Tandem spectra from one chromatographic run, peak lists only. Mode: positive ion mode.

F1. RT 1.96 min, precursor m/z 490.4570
58.0622/50
351.3017/50
351.3254/100

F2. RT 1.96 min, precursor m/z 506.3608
240.0801/33
506.3629/100

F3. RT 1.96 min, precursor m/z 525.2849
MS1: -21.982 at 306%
525.2717/96
525.2942/100

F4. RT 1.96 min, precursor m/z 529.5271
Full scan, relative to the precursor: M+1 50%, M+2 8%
122.0716/36
228.2329/18
256.2646/89
256.2737/71
256.2849/18
284.2895/100
284.3203/36
408.2833/18
529.5314/36

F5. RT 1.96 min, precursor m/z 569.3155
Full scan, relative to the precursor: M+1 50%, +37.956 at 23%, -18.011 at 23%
184.0609/33
184.0723/33
569.3175/100

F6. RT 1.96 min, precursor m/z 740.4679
184.0742/60
313.2782/20
557.4570/20
599.4738/20
599.4875/80
599.5013/80
599.5220/100
681.4531/40
697.4925/20
723.4066/20

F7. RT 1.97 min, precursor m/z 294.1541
72.0784/50
72.0880/100
85.0276/100
114.0882/50
158.0748/50
162.0875/100
186.1812/50
286.3189/50

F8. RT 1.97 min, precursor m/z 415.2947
45.0304/50
81.0759/25
89.0561/75
119.0874/100
133.0859/25
177.1120/50
228.2350/25
254.2799/50
254.2889/75
312.2592/75
312.2791/100
312.2940/25

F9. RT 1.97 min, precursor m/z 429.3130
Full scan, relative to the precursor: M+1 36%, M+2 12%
84.0469/20
98.9787/20
162.0195/20
228.2308/20
268.2843/40
268.3097/40
326.2715/100
412.2767/20
412.2995/20
429.3177/80

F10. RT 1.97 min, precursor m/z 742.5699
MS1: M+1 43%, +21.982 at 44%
86.0960/6
184.0704/100
559.4727/3
599.6699/3
601.4572/3
601.5054/32
681.3871/3
682.4843/3
683.3400/3
683.4244/9
683.4465/6
683.4796/9
716.5367/3
716.5856/6

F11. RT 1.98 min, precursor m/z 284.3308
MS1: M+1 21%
57.0707/5
60.0840/7
71.0881/2
89.0600/2
109.1036/2
136.0674/5
211.0731/5
211.0935/5
222.2666/5
222.8452/5
225.0722/5
227.2298/5
229.1551/5
284.3345/100

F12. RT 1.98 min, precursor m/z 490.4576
58.0654/33
140.1412/67
284.3321/67
351.3200/100
377.3441/100

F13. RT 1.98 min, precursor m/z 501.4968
228.2307/10
256.2668/100

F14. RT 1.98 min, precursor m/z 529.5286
122.0654/15
256.2646/100
284.2942/68

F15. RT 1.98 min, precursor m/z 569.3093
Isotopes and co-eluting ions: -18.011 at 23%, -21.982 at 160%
184.0646/67
184.0761/100
185.0726/67
284.2966/33
399.0259/33

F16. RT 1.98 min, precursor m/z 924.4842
839.4996/100
906.5674/100

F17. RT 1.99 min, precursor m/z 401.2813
41.0363/13
60.0840/25
85.0275/63
86.0360/25
89.0560/25
162.0177/25
240.2695/63
281.2271/38
298.2753/100
298.2923/38
342.2555/25
342.2763/25
384.2598/25
401.2831/25

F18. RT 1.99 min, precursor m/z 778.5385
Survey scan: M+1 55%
184.0723/50
364.2695/3
387.2820/7
415.3123/7
595.4446/3
637.4701/3
637.5269/7
637.5623/3
719.4208/3
719.4584/3
719.4999/3
760.5904/100
778.5453/68

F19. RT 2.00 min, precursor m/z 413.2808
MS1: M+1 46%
112.0382/33
116.0524/33
170.0806/33
195.0921/33
259.2450/33
310.2538/67
310.2711/100
310.2884/67
396.2549/33
413.2848/33

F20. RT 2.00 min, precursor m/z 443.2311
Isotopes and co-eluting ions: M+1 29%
235.9590/2
415.2124/12
443.2270/100

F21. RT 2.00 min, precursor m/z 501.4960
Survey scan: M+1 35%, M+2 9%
228.2288/16
256.2648/100
284.2968/8
443.2299/8
501.4989/8

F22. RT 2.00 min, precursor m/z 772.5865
184.0686/66
713.4936/3
758.5733/9
772.5938/100

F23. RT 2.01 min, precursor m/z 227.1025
57.0686/50
69.0719/100
70.0646/50
81.0683/50
83.0874/50
86.0583/50
96.0440/50
98.1125/50
108.0919/50
130.0605/50
181.1065/100

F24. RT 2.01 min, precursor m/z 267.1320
81.0443/49
93.0450/11
122.0686/63
123.0798/100
124.0827/60
124.1000/8
139.0920/11
139.1019/11
145.0511/13
151.1075/22
209.1322/8
237.1261/8
238.1030/11
239.1449/8

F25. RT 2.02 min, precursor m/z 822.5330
184.0705/41
184.0896/10
262.0536/10
639.4448/10
746.5076/10
746.5345/10
746.5806/100
746.6074/30
763.4072/10
763.4732/41
763.5004/41
764.5336/10
804.5435/10
819.9903/10

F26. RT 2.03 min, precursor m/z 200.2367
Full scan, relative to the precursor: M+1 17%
41.0390/67
43.0554/67
55.0507/33
57.0708/100
60.0459/33
69.0707/67
70.0705/33
71.0467/33
71.0893/67
72.0439/33
81.0696/67
84.0792/33
98.9760/67
200.2327/67

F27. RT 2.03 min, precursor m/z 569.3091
45.0314/5
184.0763/19
185.0729/9
230.2395/5
551.3398/14
569.3114/100

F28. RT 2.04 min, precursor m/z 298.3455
61.0113/6
136.0626/100
145.0325/4

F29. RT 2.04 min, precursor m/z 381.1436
136.0626/50
160.0332/50
217.0499/50
217.0686/100
220.0372/50

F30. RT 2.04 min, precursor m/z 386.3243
85.0277/100

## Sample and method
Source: Homo sapiens
MS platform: ABI Sciex 6600 TripleTOF
Genotype: circLARP2 knockout
Material: Cultured cells
Strain: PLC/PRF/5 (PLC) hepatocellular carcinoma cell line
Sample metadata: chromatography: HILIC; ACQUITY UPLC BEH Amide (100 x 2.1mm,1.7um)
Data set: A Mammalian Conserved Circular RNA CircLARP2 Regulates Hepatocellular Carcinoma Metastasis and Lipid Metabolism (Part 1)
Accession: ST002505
